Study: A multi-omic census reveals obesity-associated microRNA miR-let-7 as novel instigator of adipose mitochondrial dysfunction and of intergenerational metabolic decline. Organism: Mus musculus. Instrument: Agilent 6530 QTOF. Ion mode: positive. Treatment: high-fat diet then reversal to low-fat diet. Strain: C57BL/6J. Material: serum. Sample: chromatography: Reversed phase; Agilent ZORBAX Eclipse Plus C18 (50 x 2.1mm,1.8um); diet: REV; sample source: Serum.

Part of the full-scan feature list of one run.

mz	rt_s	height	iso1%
142.961	146	1.1e3	-
146.075	146	6.9e2	-
224.130	147	1.2e3	-
152.023	147	9.0e2	-
149.987	147	8.3e2	-
116.975	148	1.0e3	-
140.962	148	7.3e2	-
194.118	148	1.2e3	-
241.154	148	9.7e2	-
159.969	148	8.4e2	-
259.127	149	2.8e3	-
136.050	149	2.0e3	-
151.035	149	1.2e3	-
147.076	149	1.1e3	-
263.078	149	9.3e2	-
230.099	149	8.7e2	-
315.997	149	2.6e3	-
139.965	149	1.2e3	-
959.960	149	1.0e3	-
223.990	149	1.4e3	-
316.000	150	2.6e3	-
154.969	150	1.2e3	-
131.069	150	9.3e2	-
419.312	150	7.2e2	-
142.959	150	1.2e3	-
146.070	150	9.5e2	-
156.045	150	1.6e3	-
224.127	150	9.7e2	-
218.141	150	9.6e2	-
138.964	150	6.9e2	-
110.010	151	1.3e3	-
469.107	151	1.3e3	-
146.076	151	8.6e2	-
183.987	151	9.2e2	-
218.136	151	7.8e2	-
389.133	151	1.9e3	-
186.076	151	1.1e3	-
72.937	151	7.1e2	-
144.065	152	4.1e3	-
203.039	152	2.2e3	-
209.040	152	2.0e3	-
130.046	152	1.0e3	-
176.131	152	9.3e2	-
104.106	152	8.0e2	-
236.116	152	7.2e2	-
119.071	152	3.6e3	-
99.044	152	7.7e2	-
147.067	152	3.5e3	-
103.039	152	3.4e3	-
218.995	152	1.5e3	-
87.044	152	1.5e3	-
207.988	152	7.8e2	-
190.056	152	6.9e2	-
196.154	153	8.4e2	-
249.027	153	1.2e3	-
113.963	153	8.9e2	-
235.048	153	2.0e3	-
45.034	153	1.6e3	-
95.026	153	8.8e2	-
180.990	154	9.4e2	-
223.992	154	1.1e3	-
183.987	155	8.7e2	-
181.986	155	8.2e2	-
142.053	155	7.1e2	-
174.955	155	8.4e2	-
116.071	156	9.9e2	-
203.049	156	1.4e3	-
230.100	156	9.7e2	-
110.011	156	1.1e3	-
207.985	156	1.1e3	-
147.077	156	8.9e2	-
195.995	157	1.1e3	-
130.967	157	9.6e2	-
163.061	157	7.2e2	-
133.096	157	7.1e2	-
140.068	157	3.0e3	-
203.052	157	1.4e3	-
131.930	157	1.3e3	-
159.968	157	7.9e2	-
257.969	158	8.0e2	-
184.986	158	1.1e3	-
130.044	158	1.1e3	-
959.965	158	7.9e2	-
136.051	158	1.7e3	-
145.049	159	2.0e3	-
224.130	159	7.9e2	-
143.959	159	7.7e2	-
108.961	159	7.4e2	-
419.316	159	7.3e2	-
181.990	159	7.3e2	-
146.076	160	7.6e2	-
149.989	160	8.7e2	-
110.009	161	1.4e3	-
197.998	161	9.0e2	-
239.023	161	1.0e3	-
61.066	162	3.3e3	-
162.080	162	1.5e3	-
60.046	162	1.3e3	-
291.164	162	7.6e2	-
417.118	162	3.7e3	22
